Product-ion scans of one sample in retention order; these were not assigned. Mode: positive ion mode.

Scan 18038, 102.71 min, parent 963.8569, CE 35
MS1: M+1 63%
625.491 [1.000]
626.570 [0.962]
642.922 [0.240]
586.200 [0.112]
430.106 [0.104]
643.844 [0.088]
297.993 [0.087]
915.453 [0.072]
669.824 [0.070]
373.288 [0.057]
833.997 [0.056]
667.237 [0.055]
890.046 [0.048]
890.976 [0.041]

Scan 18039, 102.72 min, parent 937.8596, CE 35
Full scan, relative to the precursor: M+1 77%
626.503 [1.000]
625.506 [0.799]
417.163 [0.341]
643.982 [0.312]
864.391 [0.203]
431.371 [0.157]
418.219 [0.139]
429.168 [0.135]
643.096 [0.131]
373.383 [0.109]
435.675 [0.084]
642.286 [0.079]
920.598 [0.067]
666.629 [0.053]

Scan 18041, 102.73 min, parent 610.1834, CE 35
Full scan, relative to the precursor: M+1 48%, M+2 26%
355.013 [1.000]
267.070 [0.174]
591.623 [0.115]
281.193 [0.083]
415.135 [0.068]
592.652 [0.056]
371.084 [0.034]
284.746 [0.032]

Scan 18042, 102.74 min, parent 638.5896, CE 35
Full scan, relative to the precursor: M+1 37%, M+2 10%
620.732 [1.000]

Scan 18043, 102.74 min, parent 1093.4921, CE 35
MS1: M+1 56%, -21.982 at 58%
735.378 [1.000]
737.507 [0.359]
736.335 [0.292]
543.334 [0.161]
515.385 [0.116]
899.572 [0.110]
541.480 [0.081]
542.327 [0.057]

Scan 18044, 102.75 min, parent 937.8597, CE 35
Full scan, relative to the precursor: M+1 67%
626.583 [1.000]
625.475 [0.653]
864.672 [0.269]
418.323 [0.259]
430.703 [0.202]
644.125 [0.124]
643.104 [0.114]
417.144 [0.099]
877.008 [0.099]
431.726 [0.088]
401.281 [0.073]
361.169 [0.071]
753.690 [0.068]
791.922 [0.062]

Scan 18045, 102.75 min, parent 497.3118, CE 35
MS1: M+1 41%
384.293 [1.000]
479.327 [0.033]

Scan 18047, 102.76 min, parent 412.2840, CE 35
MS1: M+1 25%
339.285 [1.000]
311.300 [0.227]
313.319 [0.103]
341.393 [0.064]
321.195 [0.040]
148.904 [0.031]

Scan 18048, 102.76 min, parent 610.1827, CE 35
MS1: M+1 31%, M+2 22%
355.088 [1.000]
267.017 [0.149]
591.581 [0.062]
281.166 [0.061]
371.027 [0.046]
592.617 [0.041]
220.999 [0.031]

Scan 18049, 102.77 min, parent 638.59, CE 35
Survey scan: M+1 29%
620.664 [1.000]
308.320 [0.561]
621.426 [0.039]

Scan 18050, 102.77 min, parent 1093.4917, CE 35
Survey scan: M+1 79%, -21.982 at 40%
735.348 [1.000]
737.473 [0.445]
736.436 [0.362]
543.366 [0.246]
899.488 [0.185]
541.330 [0.162]
515.307 [0.114]
542.392 [0.063]

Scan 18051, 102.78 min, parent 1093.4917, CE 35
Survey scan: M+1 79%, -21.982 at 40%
735.400 [1.000]
736.378 [0.864]
737.330 [0.631]
543.270 [0.357]
738.436 [0.284]
544.355 [0.157]
899.572 [0.145]
900.424 [0.139]
541.366 [0.121]
542.284 [0.091]
515.258 [0.081]
516.374 [0.063]

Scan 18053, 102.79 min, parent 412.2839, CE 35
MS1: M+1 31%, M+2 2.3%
339.205 [1.000]
311.315 [0.251]
313.253 [0.123]
341.296 [0.059]
175.077 [0.045]

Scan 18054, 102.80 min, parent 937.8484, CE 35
625.597 [1.000]
643.056 [0.170]
863.985 [0.113]
429.456 [0.081]
373.233 [0.080]
642.195 [0.063]
665.934 [0.063]
391.217 [0.044]
387.134 [0.034]
431.249 [0.034]

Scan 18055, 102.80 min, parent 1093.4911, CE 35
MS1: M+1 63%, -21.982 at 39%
735.370 [1.000]
737.376 [0.333]
736.327 [0.247]
543.382 [0.201]
541.493 [0.127]
899.455 [0.120]
515.253 [0.087]
542.403 [0.050]

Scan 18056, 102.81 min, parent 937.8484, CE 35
626.548 [1.000]
625.456 [0.956]
865.076 [0.229]
643.964 [0.221]
642.976 [0.212]
429.231 [0.143]
864.434 [0.128]
373.391 [0.088]
417.298 [0.075]
666.681 [0.039]
418.222 [0.038]
431.212 [0.035]

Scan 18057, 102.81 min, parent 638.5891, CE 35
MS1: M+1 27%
620.719 [1.000]

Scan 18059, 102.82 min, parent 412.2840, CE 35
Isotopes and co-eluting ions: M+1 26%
339.238 [1.000]
311.243 [0.287]
313.256 [0.110]
341.346 [0.060]
321.384 [0.042]
135.078 [0.037]
285.243 [0.033]
175.123 [0.031]

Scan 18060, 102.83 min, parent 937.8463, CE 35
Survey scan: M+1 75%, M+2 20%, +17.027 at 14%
625.538 [1.000]
642.724 [0.234]
863.851 [0.174]
373.333 [0.080]
429.451 [0.051]
665.436 [0.050]
643.566 [0.046]
417.260 [0.042]
666.313 [0.030]

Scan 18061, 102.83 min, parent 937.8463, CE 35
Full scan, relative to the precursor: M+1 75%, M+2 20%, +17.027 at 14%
626.549 [1.000]
625.496 [0.495]
643.754 [0.222]
864.797 [0.189]
373.341 [0.180]
863.804 [0.088]
642.553 [0.081]
417.231 [0.077]
660.661 [0.061]
550.406 [0.049]
390.757 [0.045]
903.408 [0.037]
920.686 [0.035]
429.421 [0.033]

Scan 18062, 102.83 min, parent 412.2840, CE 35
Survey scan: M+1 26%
339.225 [1.000]
340.243 [0.791]
311.228 [0.241]
312.242 [0.201]
313.296 [0.113]
395.399 [0.086]
175.036 [0.075]
314.277 [0.072]
341.324 [0.059]
342.263 [0.052]
321.280 [0.049]
285.263 [0.042]
148.946 [0.033]
322.312 [0.030]

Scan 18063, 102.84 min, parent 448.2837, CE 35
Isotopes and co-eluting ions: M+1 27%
363.263 [1.000]
326.250 [0.636]
392.324 [0.546]
335.218 [0.481]
380.390 [0.320]
338.284 [0.203]
366.284 [0.200]
241.131 [0.198]
300.254 [0.191]
430.411 [0.184]
312.145 [0.159]
321.203 [0.143]
364.237 [0.124]
286.302 [0.121]

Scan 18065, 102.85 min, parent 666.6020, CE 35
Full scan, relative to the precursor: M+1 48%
647.734 [1.000]
648.639 [0.648]
585.518 [0.127]
617.392 [0.103]
530.487 [0.096]
602.761 [0.065]
649.807 [0.061]
608.627 [0.057]
621.314 [0.055]
554.200 [0.051]
519.460 [0.050]
536.534 [0.048]
597.299 [0.040]
328.345 [0.040]

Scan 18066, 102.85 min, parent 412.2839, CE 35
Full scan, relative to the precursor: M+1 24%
340.291 [1.000]
339.222 [0.805]
312.331 [0.284]
311.260 [0.185]
313.270 [0.123]
314.355 [0.098]
395.354 [0.081]
175.019 [0.068]
342.207 [0.060]
285.280 [0.052]
341.325 [0.047]
148.989 [0.045]
277.268 [0.041]
322.288 [0.041]

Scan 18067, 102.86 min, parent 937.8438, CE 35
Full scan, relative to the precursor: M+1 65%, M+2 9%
625.565 [1.000]
642.930 [0.173]
863.860 [0.170]
373.277 [0.074]
920.474 [0.047]
429.304 [0.042]
666.228 [0.038]
446.761 [0.032]
416.986 [0.031]

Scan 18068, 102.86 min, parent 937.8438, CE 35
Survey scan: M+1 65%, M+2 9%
626.585 [1.000]
625.514 [0.831]
865.031 [0.238]
643.374 [0.229]
644.196 [0.120]
373.255 [0.076]
417.324 [0.061]
374.168 [0.052]
666.350 [0.046]
429.372 [0.044]
642.554 [0.040]
863.889 [0.035]

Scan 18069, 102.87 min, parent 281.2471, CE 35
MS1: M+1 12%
263.185 [1.000]
245.298 [0.163]
197.106 [0.043]
225.152 [0.042]
211.015 [0.041]

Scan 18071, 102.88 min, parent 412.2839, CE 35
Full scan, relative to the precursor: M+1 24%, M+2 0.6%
339.215 [1.000]
340.244 [0.814]
311.274 [0.259]
312.315 [0.223]
313.301 [0.158]
341.314 [0.079]
314.327 [0.075]
175.021 [0.070]
285.331 [0.054]
135.029 [0.052]
342.274 [0.051]
148.958 [0.046]
395.443 [0.041]
321.269 [0.036]

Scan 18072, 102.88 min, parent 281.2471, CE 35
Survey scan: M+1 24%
263.209 [1.000]
245.263 [0.130]
183.206 [0.036]
185.069 [0.033]
197.197 [0.033]

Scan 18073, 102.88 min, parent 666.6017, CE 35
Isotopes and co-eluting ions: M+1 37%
648.645 [1.000]
647.764 [0.492]
567.544 [0.267]
649.626 [0.266]
585.475 [0.192]
632.027 [0.086]
617.189 [0.083]
531.045 [0.083]
603.134 [0.083]
530.212 [0.078]
401.670 [0.068]
625.754 [0.066]
599.355 [0.056]
431.484 [0.049]

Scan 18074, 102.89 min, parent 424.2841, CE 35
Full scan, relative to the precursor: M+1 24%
311.357 [1.000]
368.235 [0.992]
356.368 [0.569]
135.044 [0.550]
339.258 [0.312]
187.063 [0.170]
342.387 [0.167]
321.226 [0.160]
286.057 [0.121]
406.243 [0.114]
229.248 [0.114]
163.035 [0.109]
173.057 [0.096]
283.198 [0.089]

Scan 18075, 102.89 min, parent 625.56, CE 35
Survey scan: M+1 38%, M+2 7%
373.290 [1.000]
551.667 [0.519]
569.077 [0.317]
390.983 [0.205]
369.419 [0.190]
607.493 [0.130]
351.399 [0.125]
414.043 [0.096]
540.500 [0.088]
371.373 [0.073]
311.331 [0.048]
355.196 [0.046]
567.348 [0.043]
557.606 [0.043]

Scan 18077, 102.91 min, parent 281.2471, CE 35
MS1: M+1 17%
263.172 [1.000]
245.276 [0.145]
197.118 [0.055]
171.011 [0.042]
211.147 [0.042]
183.066 [0.038]
185.065 [0.037]
225.118 [0.032]

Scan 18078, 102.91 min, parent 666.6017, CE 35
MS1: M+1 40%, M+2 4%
647.860 [1.000]
648.719 [0.862]
603.179 [0.631]
585.511 [0.393]
649.682 [0.378]
617.379 [0.300]
635.488 [0.187]
531.714 [0.126]
567.569 [0.124]
238.983 [0.119]
530.272 [0.116]
308.308 [0.108]
568.551 [0.107]
599.366 [0.101]

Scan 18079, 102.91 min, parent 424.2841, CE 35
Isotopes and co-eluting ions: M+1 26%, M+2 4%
311.283 [1.000]
368.349 [0.890]
135.082 [0.595]
339.297 [0.577]
187.085 [0.559]
356.183 [0.350]
161.016 [0.324]
342.253 [0.235]
321.296 [0.195]
286.198 [0.183]
328.250 [0.137]
163.118 [0.120]
302.338 [0.099]
191.239 [0.094]

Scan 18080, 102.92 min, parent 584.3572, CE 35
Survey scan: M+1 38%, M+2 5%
566.373 [1.000]
567.431 [0.965]
553.078 [0.625]
565.564 [0.534]
357.110 [0.492]
534.767 [0.321]
568.411 [0.308]
523.437 [0.237]
371.298 [0.223]
517.776 [0.202]
556.520 [0.149]
547.436 [0.145]
537.854 [0.138]
386.209 [0.132]

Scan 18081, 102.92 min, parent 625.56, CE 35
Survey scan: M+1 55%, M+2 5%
551.630 [1.000]
373.414 [0.557]
569.268 [0.551]
351.329 [0.430]
311.349 [0.369]
607.273 [0.257]
368.850 [0.186]
538.624 [0.183]
575.901 [0.173]
565.607 [0.165]
568.418 [0.143]
608.218 [0.107]
540.356 [0.104]
511.451 [0.099]

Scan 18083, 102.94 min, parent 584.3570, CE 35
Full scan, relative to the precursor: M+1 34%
567.386 [1.000]
566.390 [0.999]
553.464 [0.951]
357.084 [0.925]
565.377 [0.651]
548.299 [0.495]
342.875 [0.479]
297.195 [0.398]
535.407 [0.369]
539.506 [0.344]
398.112 [0.302]
569.350 [0.302]
495.163 [0.267]
516.873 [0.256]

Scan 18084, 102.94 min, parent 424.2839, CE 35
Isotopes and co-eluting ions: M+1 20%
311.231 [1.000]
368.359 [0.958]
135.018 [0.493]
186.918 [0.471]
339.128 [0.374]
356.342 [0.279]
321.259 [0.243]
406.469 [0.166]
407.306 [0.139]
215.005 [0.131]
389.229 [0.130]
255.102 [0.130]
152.079 [0.114]
199.216 [0.106]

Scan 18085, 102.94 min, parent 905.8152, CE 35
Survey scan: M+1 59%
887.851 [1.000]
838.284 [0.120]
539.722 [0.119]
760.790 [0.053]
633.920 [0.051]
621.492 [0.043]
847.855 [0.043]
701.651 [0.040]
604.342 [0.032]

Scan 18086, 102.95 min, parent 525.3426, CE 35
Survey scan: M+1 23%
412.378 [1.000]
299.281 [0.557]
300.348 [0.209]
493.142 [0.087]
507.373 [0.081]
494.235 [0.054]
506.279 [0.044]
479.318 [0.039]

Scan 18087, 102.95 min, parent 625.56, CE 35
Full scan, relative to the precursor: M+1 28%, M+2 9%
373.354 [1.000]
551.528 [0.888]
369.405 [0.401]
540.443 [0.340]
413.781 [0.275]
607.305 [0.268]
351.223 [0.212]
538.407 [0.210]
539.416 [0.167]
568.956 [0.134]
594.413 [0.132]
391.161 [0.122]
333.180 [0.118]
461.193 [0.097]

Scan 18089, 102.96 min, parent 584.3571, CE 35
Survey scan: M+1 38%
566.610 [1.000]
553.259 [0.823]
565.477 [0.771]
356.919 [0.742]
535.444 [0.647]
567.580 [0.374]
403.263 [0.249]
521.371 [0.239]
551.666 [0.238]
569.500 [0.231]
538.839 [0.216]
297.202 [0.208]
517.426 [0.207]
498.762 [0.182]

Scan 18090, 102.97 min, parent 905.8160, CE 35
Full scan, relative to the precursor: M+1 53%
887.787 [1.000]
847.534 [0.144]
754.191 [0.134]
726.229 [0.107]
861.859 [0.107]
719.493 [0.081]
846.037 [0.078]
801.831 [0.076]
760.334 [0.075]
769.567 [0.072]
642.697 [0.071]
643.383 [0.070]
593.140 [0.066]
711.477 [0.065]

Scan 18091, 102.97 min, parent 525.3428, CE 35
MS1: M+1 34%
412.411 [1.000]
299.164 [0.180]
300.271 [0.140]
507.277 [0.074]
494.357 [0.073]
493.170 [0.065]
177.190 [0.055]
508.295 [0.038]
377.433 [0.037]

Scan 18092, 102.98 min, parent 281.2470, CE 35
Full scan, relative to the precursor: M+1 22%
264.243 [1.000]
246.246 [0.132]
240.792 [0.044]
226.139 [0.043]
222.154 [0.041]
212.116 [0.036]
251.244 [0.030]

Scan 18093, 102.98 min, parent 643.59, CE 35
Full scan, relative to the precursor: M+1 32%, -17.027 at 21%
625.714 [1.000]
626.653 [0.338]
423.380 [0.111]
463.448 [0.100]
612.276 [0.094]
435.252 [0.082]
530.567 [0.069]
581.391 [0.068]
607.687 [0.068]
391.438 [0.058]
611.423 [0.053]
356.071 [0.046]
446.143 [0.045]
597.439 [0.043]

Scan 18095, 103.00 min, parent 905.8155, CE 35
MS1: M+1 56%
887.806 [1.000]
843.609 [0.080]
837.838 [0.073]
769.608 [0.062]
542.501 [0.057]
888.909 [0.055]
761.720 [0.047]
859.362 [0.045]
479.493 [0.045]
705.115 [0.042]
868.705 [0.038]
817.732 [0.037]
469.119 [0.035]
715.721 [0.035]

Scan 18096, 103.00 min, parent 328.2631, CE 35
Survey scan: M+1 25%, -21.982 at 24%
229.270 [1.000]
310.350 [0.630]
257.272 [0.510]
97.943 [0.432]
218.125 [0.398]
309.336 [0.396]
173.117 [0.372]
215.195 [0.364]
126.031 [0.257]
246.233 [0.230]
159.070 [0.221]
206.181 [0.220]
131.073 [0.190]
189.121 [0.183]

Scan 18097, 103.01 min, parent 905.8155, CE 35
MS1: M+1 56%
888.212 [1.000]
848.385 [0.893]
888.956 [0.801]
870.353 [0.615]
559.619 [0.495]
704.100 [0.379]
641.429 [0.273]
802.115 [0.201]
797.808 [0.092]

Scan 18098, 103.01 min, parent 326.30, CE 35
309.322 [1.000]
247.248 [0.135]
265.135 [0.073]
227.090 [0.053]
165.187 [0.031]

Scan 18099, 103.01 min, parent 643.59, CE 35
625.483 [1.000]
626.540 [0.338]
607.458 [0.050]
540.746 [0.046]
491.357 [0.045]
612.617 [0.043]
340.971 [0.041]
494.265 [0.041]
600.458 [0.040]
362.441 [0.040]
349.159 [0.037]
453.142 [0.037]
518.282 [0.036]
528.492 [0.036]

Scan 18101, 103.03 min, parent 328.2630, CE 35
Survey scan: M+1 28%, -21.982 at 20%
310.215 [1.000]
189.217 [0.982]
173.055 [0.833]
257.230 [0.763]
229.264 [0.722]
187.144 [0.580]
126.019 [0.532]
300.301 [0.430]
132.897 [0.409]
116.970 [0.393]
208.237 [0.381]
231.291 [0.329]
158.998 [0.257]
131.102 [0.246]

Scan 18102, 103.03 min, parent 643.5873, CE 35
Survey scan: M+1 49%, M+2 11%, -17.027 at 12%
625.470 [1.000]
626.654 [0.227]
615.729 [0.103]
580.422 [0.091]
452.381 [0.084]
599.677 [0.070]
525.155 [0.069]
541.322 [0.051]
607.252 [0.042]
605.236 [0.039]
478.360 [0.038]
507.347 [0.038]
573.372 [0.038]
463.377 [0.035]

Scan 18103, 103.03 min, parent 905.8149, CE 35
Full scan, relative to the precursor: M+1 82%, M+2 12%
888.947 [1.000]
887.985 [0.256]
589.234 [0.187]
350.416 [0.185]
870.850 [0.132]
889.787 [0.094]
295.240 [0.090]
535.466 [0.080]
751.660 [0.074]
626.297 [0.062]
694.177 [0.062]
615.973 [0.060]
757.526 [0.052]
610.524 [0.050]

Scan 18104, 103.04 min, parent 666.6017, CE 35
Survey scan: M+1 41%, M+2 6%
649.600 [1.000]
568.282 [0.436]
586.387 [0.262]
582.257 [0.240]
531.616 [0.186]
372.304 [0.150]
556.337 [0.140]
623.047 [0.135]
636.296 [0.135]
600.426 [0.130]
604.447 [0.124]
551.430 [0.121]
470.750 [0.116]
583.529 [0.112]

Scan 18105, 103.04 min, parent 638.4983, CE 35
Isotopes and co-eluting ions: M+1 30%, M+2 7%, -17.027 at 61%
620.886 [1.000]
607.406 [0.223]
603.300 [0.179]
563.728 [0.147]
622.740 [0.094]
589.553 [0.085]
576.237 [0.075]
436.707 [0.074]
620.047 [0.062]
579.643 [0.061]
363.338 [0.059]
561.605 [0.054]
578.796 [0.047]
490.775 [0.047]

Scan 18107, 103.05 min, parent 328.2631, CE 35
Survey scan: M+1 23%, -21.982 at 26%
229.155 [1.000]
257.177 [0.390]
310.265 [0.345]
189.232 [0.337]
131.020 [0.329]
218.124 [0.315]
97.915 [0.313]
220.201 [0.284]
215.023 [0.273]
309.201 [0.264]
125.976 [0.255]
172.997 [0.198]
158.954 [0.187]
117.017 [0.163]

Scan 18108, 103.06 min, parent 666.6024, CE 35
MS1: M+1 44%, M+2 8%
649.164 [1.000]
649.877 [0.549]
596.465 [0.378]
586.463 [0.320]
382.351 [0.231]
585.490 [0.229]
554.401 [0.228]
603.684 [0.213]
551.409 [0.179]
568.461 [0.160]
625.626 [0.152]
604.321 [0.134]
638.681 [0.130]
481.508 [0.114]

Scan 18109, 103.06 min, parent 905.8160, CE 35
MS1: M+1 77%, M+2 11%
888.706 [1.000]
705.899 [0.092]
887.530 [0.088]
708.749 [0.058]
889.494 [0.054]
722.634 [0.053]
750.843 [0.051]
875.247 [0.049]
402.482 [0.048]
532.531 [0.046]
377.193 [0.043]
665.433 [0.043]
620.959 [0.043]
757.872 [0.043]

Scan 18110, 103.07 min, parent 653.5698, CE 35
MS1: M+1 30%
604.133 [1.000]
586.600 [0.554]
568.504 [0.467]
635.662 [0.432]
585.998 [0.269]
383.409 [0.267]
389.011 [0.155]
407.091 [0.141]
215.008 [0.123]
558.433 [0.108]
382.797 [0.089]
634.915 [0.085]
219.276 [0.079]
201.132 [0.078]

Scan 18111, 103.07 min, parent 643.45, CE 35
625.516 [1.000]
626.436 [0.275]
624.349 [0.120]
594.296 [0.088]
557.460 [0.075]
573.340 [0.072]
572.490 [0.064]
471.694 [0.061]
589.743 [0.061]
612.142 [0.061]
585.150 [0.058]
599.630 [0.057]
423.442 [0.057]
583.425 [0.049]

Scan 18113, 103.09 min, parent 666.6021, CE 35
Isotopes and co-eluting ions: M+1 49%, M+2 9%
586.513 [1.000]
582.557 [0.538]
626.351 [0.537]
649.817 [0.529]
556.555 [0.514]
568.392 [0.504]
487.247 [0.419]
449.380 [0.415]
649.038 [0.415]
437.499 [0.371]
606.104 [0.367]
618.255 [0.364]
608.326 [0.281]
565.318 [0.279]

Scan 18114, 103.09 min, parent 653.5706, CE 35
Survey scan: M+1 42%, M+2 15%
586.443 [1.000]
383.417 [0.643]
568.412 [0.482]
635.480 [0.388]
604.371 [0.334]
603.461 [0.264]
585.437 [0.214]
389.432 [0.172]
401.251 [0.142]
341.242 [0.138]
369.429 [0.135]
355.199 [0.125]
599.784 [0.095]
550.655 [0.088]

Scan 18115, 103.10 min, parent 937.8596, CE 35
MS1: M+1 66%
625.428 [1.000]
417.107 [0.306]
685.612 [0.176]
920.389 [0.159]
863.923 [0.136]
642.974 [0.104]
893.822 [0.099]
290.866 [0.084]
431.136 [0.079]
710.740 [0.068]
919.427 [0.061]
433.193 [0.061]
303.116 [0.056]
522.453 [0.054]

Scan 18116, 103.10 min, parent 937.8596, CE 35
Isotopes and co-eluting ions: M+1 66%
626.651 [1.000]
417.168 [0.994]
431.184 [0.438]
625.478 [0.390]
418.181 [0.332]
643.135 [0.281]
432.202 [0.217]
686.091 [0.209]
864.790 [0.197]
436.327 [0.178]
853.532 [0.175]
920.670 [0.145]
311.294 [0.140]
341.197 [0.120]

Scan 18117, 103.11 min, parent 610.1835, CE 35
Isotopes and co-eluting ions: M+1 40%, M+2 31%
355.096 [1.000]
356.195 [0.292]
267.041 [0.118]
281.151 [0.069]
370.988 [0.048]
592.483 [0.039]
221.142 [0.032]

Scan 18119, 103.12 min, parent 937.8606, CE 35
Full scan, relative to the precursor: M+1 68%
625.614 [1.000]
417.408 [0.316]
431.206 [0.288]
920.122 [0.251]
642.883 [0.208]
416.798 [0.174]
919.260 [0.139]
685.664 [0.133]
719.546 [0.089]
449.013 [0.087]
666.426 [0.082]
458.363 [0.075]
669.009 [0.074]
429.289 [0.063]

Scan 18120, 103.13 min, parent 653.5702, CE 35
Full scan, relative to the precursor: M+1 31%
383.367 [1.000]
586.516 [0.984]
635.661 [0.952]
401.099 [0.433]
389.299 [0.423]
355.438 [0.414]
568.470 [0.390]
579.736 [0.300]
603.459 [0.295]
604.328 [0.271]
585.614 [0.249]
350.926 [0.221]
215.037 [0.189]
368.890 [0.170]

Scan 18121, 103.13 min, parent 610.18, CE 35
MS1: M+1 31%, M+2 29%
355.077 [1.000]
266.982 [0.139]
591.435 [0.124]
592.535 [0.073]
371.017 [0.061]
576.977 [0.053]
281.147 [0.049]
415.074 [0.032]

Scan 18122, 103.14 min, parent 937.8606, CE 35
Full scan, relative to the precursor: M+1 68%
417.120 [1.000]
431.163 [0.536]
626.370 [0.339]
606.213 [0.315]
781.696 [0.244]
838.734 [0.199]
826.245 [0.198]
921.019 [0.194]
686.750 [0.192]
875.171 [0.191]
637.122 [0.161]
418.367 [0.161]
853.523 [0.160]
902.790 [0.155]

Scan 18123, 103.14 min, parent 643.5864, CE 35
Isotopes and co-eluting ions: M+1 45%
626.517 [1.000]
601.400 [0.467]
607.512 [0.314]
474.479 [0.224]
595.295 [0.201]
613.109 [0.193]
627.524 [0.176]
577.533 [0.169]
531.465 [0.151]
373.080 [0.147]
523.268 [0.146]
487.408 [0.145]
529.597 [0.123]
382.132 [0.112]

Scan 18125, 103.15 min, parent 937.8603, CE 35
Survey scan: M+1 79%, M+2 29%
417.176 [1.000]
431.038 [0.563]
920.256 [0.473]
429.383 [0.386]
669.287 [0.359]
625.633 [0.313]
919.589 [0.286]
434.962 [0.276]
731.482 [0.220]
852.527 [0.190]
655.933 [0.165]
863.920 [0.162]
888.432 [0.162]
857.585 [0.162]

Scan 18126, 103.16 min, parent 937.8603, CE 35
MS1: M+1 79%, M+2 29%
417.162 [1.000]
625.498 [0.449]
431.189 [0.371]
626.465 [0.326]
418.205 [0.323]
920.707 [0.230]
815.783 [0.222]
820.785 [0.158]
902.444 [0.133]
643.622 [0.099]
435.109 [0.093]
458.090 [0.092]
534.602 [0.088]
685.562 [0.086]

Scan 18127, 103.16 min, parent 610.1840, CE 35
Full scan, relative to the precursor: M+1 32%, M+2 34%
355.057 [1.000]
591.393 [0.204]
267.072 [0.181]
592.349 [0.089]
281.093 [0.079]
531.377 [0.052]
577.135 [0.046]
371.023 [0.045]
221.073 [0.042]

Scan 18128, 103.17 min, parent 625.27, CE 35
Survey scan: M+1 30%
538.391 [1.000]
607.390 [0.741]
565.292 [0.595]
581.379 [0.418]
566.310 [0.203]
521.333 [0.163]
580.769 [0.100]
373.344 [0.091]
537.487 [0.059]
539.348 [0.050]
579.477 [0.041]
597.535 [0.034]
593.092 [0.030]

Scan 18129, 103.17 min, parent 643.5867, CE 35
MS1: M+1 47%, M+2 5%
421.438 [1.000]
488.975 [0.997]
551.457 [0.858]
508.416 [0.616]
627.555 [0.598]
377.059 [0.583]
470.453 [0.460]
323.165 [0.438]
441.878 [0.321]
559.183 [0.282]
494.753 [0.252]
601.344 [0.229]
507.616 [0.215]
386.289 [0.168]

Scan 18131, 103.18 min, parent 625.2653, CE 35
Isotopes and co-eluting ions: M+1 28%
538.246 [1.000]
607.332 [0.904]
581.404 [0.575]
565.415 [0.304]
566.342 [0.186]
521.333 [0.178]
539.295 [0.105]
503.438 [0.087]
608.296 [0.083]
493.445 [0.061]
356.343 [0.055]
373.259 [0.050]
582.447 [0.050]
494.499 [0.042]

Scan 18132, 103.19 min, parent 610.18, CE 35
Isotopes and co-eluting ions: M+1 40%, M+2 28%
355.116 [1.000]
591.384 [0.417]
592.372 [0.196]
267.116 [0.126]
281.170 [0.071]
531.378 [0.069]
371.068 [0.050]
577.050 [0.041]
221.059 [0.033]
559.421 [0.031]

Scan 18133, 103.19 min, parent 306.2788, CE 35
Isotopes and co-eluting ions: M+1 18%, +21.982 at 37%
123.073 [1.000]
135.102 [0.829]
121.012 [0.815]
233.238 [0.802]
108.879 [0.733]
95.046 [0.727]
215.157 [0.642]
149.140 [0.501]
137.000 [0.459]
250.191 [0.427]
289.288 [0.371]
288.223 [0.365]
165.100 [0.273]
151.101 [0.264]

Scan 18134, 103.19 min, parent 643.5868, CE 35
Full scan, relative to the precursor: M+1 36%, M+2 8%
626.551 [1.000]
608.260 [0.445]
531.134 [0.436]
627.458 [0.435]
551.592 [0.343]
595.228 [0.253]
606.033 [0.239]
613.334 [0.227]
360.219 [0.225]
601.433 [0.200]
625.609 [0.197]
600.471 [0.177]
371.794 [0.172]
467.687 [0.147]

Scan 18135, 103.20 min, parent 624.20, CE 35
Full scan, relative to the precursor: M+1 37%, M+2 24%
605.331 [1.000]
538.203 [0.778]
565.410 [0.644]
550.285 [0.602]
579.279 [0.560]
606.372 [0.512]
547.388 [0.358]
577.501 [0.234]
563.306 [0.216]
607.479 [0.214]
581.444 [0.206]
548.504 [0.189]
355.226 [0.187]
539.355 [0.167]

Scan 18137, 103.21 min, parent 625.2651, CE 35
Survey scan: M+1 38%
607.296 [1.000]
538.366 [0.973]
565.327 [0.468]
581.516 [0.454]
521.308 [0.220]
373.300 [0.157]
537.424 [0.148]
566.336 [0.111]
580.835 [0.081]
547.266 [0.071]
575.322 [0.058]
551.516 [0.033]
593.375 [0.033]
494.388 [0.032]

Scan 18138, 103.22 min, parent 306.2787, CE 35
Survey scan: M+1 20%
205.245 [1.000]
121.058 [0.829]
134.990 [0.644]
233.188 [0.392]
108.941 [0.389]
94.963 [0.379]
215.247 [0.327]
151.093 [0.300]
191.214 [0.295]
136.989 [0.279]
222.243 [0.201]
165.115 [0.188]
111.026 [0.187]
123.055 [0.155]

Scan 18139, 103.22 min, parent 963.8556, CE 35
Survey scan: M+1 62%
625.669 [1.000]
665.963 [0.112]
528.306 [0.086]
642.476 [0.063]
524.235 [0.031]

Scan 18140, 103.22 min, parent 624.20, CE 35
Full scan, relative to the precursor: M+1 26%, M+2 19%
565.405 [1.000]
538.411 [0.690]
606.669 [0.603]
547.154 [0.389]
267.249 [0.369]
564.419 [0.275]
581.482 [0.272]
539.289 [0.269]
521.552 [0.264]
354.860 [0.249]
552.278 [0.245]
593.554 [0.243]
607.436 [0.242]
592.369 [0.238]

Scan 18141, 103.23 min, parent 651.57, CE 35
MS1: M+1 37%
369.247 [1.000]
577.788 [0.872]
383.185 [0.359]
283.127 [0.296]
507.033 [0.258]
221.923 [0.245]
602.567 [0.193]
595.451 [0.117]
605.662 [0.102]
579.571 [0.095]
305.135 [0.071]
634.620 [0.063]

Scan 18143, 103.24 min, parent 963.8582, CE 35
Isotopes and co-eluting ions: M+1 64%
625.568 [1.000]
643.121 [0.181]
889.946 [0.146]
373.355 [0.095]
429.434 [0.084]
642.444 [0.059]
666.067 [0.032]

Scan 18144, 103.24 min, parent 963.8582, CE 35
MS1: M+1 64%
625.506 [1.000]
626.514 [0.679]
643.052 [0.153]
890.928 [0.115]
644.050 [0.111]
889.904 [0.098]
373.270 [0.080]
429.411 [0.066]
666.921 [0.058]
642.380 [0.046]
430.434 [0.044]

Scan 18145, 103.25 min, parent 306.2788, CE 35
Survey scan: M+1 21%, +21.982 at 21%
135.004 [1.000]
120.972 [0.725]
205.159 [0.652]
191.096 [0.537]
288.998 [0.499]
123.056 [0.479]
108.993 [0.451]
150.837 [0.374]
149.051 [0.320]
94.937 [0.311]
233.277 [0.238]
106.887 [0.182]
137.057 [0.177]
96.971 [0.165]

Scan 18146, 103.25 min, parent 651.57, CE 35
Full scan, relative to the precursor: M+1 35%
577.586 [1.000]
369.305 [0.444]
633.354 [0.273]
595.479 [0.177]
594.744 [0.115]
291.157 [0.076]
351.385 [0.075]
311.000 [0.062]
531.391 [0.053]
619.724 [0.046]
247.272 [0.041]
325.154 [0.041]
584.331 [0.035]
457.433 [0.031]

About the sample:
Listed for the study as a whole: food metagenome, blank sample
Mass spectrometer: LTQ-FT (Thermo Fisher Scientific)
Sample: organism: food metagenome; food: Pork sausage Vienna
Data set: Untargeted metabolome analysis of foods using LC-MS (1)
